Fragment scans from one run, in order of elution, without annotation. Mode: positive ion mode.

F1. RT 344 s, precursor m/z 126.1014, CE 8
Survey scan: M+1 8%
110.072(1.8)
126.101(100.0)

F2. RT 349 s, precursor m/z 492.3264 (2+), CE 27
113.106(7.4)
130.131(9.2)
143.081(4.3)
158.127(4.2)
238.107(4.1)
266.103(4.0)
474.315(7.8)
490.276(10.0)
490.310(12.7)
492.326(100.0)

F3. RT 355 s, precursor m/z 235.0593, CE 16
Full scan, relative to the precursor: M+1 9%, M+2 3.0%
122.069(5.7)
149.102(7.3)
152.101(3.4)
217.042(2.9)
235.058(100.0)

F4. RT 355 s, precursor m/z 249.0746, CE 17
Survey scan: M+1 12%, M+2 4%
113.109(12.6)
129.035(8.7)
150.099(9.2)
151.075(12.3)
181.131(7.2)
207.066(10.4)
213.074(11.4)
231.059(13.1)
231.100(6.1)
249.074(100.0)

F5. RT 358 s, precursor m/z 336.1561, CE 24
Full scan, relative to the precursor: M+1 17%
100.075(6.8)
113.104(6.6)
115.086(7.8)
121.031(7.3)
135.008(6.4)
247.109(6.4)
265.117(77.0)
266.106(10.5)
266.119(14.2)
336.156(100.0)

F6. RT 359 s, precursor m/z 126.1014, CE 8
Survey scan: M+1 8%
125.968(0.7)
126.049(1.8)
126.101(100.0)

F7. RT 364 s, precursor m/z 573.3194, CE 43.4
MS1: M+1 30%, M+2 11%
111.090(33.0)
113.105(34.6)
115.085(34.4)
124.072(24.3)
125.068(38.6)
143.079(24.0)
144.084(26.7)
158.128(23.7)
297.231(24.9)
573.316(100.0)

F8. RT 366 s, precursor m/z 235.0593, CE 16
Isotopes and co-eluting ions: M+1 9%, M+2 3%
118.133(2.6)
141.102(6.5)
148.018(13.7)
156.066(5.0)
166.130(3.3)
174.060(2.0)
175.060(6.0)
193.060(6.8)
217.048(8.0)
235.059(100.0)

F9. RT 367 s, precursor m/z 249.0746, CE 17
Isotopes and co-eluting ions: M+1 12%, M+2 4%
111.053(10.5)
112.072(9.2)
115.061(12.5)
126.101(11.2)
149.116(17.2)
158.104(14.7)
164.054(12.0)
190.133(9.4)
223.974(17.9)
249.074(100.0)

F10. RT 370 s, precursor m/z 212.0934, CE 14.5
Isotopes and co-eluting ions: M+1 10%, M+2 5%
121.028(9.6)
125.092(14.3)
126.101(12.5)
129.099(8.7)
132.044(8.6)
142.097(10.3)
176.071(100.0)
177.075(11.3)
193.142(8.1)
212.093(28.3)

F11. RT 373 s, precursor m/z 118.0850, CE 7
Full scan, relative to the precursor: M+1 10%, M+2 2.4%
117.100(1.5)
118.062(0.6)
118.085(100.0)
118.121(0.8)

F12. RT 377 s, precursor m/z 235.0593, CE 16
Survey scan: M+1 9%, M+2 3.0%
102.051(10.2)
104.108(9.8)
113.105(4.9)
115.086(7.0)
140.095(7.0)
146.084(4.1)
151.120(6.7)
177.124(4.8)
217.046(7.1)
235.059(100.0)

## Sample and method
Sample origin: Homo sapiens
Mass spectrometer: Agilent 6550 QTOF
Clinical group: unexplained infertility
Method: HILIC positive mode
Material: follicular fluid
This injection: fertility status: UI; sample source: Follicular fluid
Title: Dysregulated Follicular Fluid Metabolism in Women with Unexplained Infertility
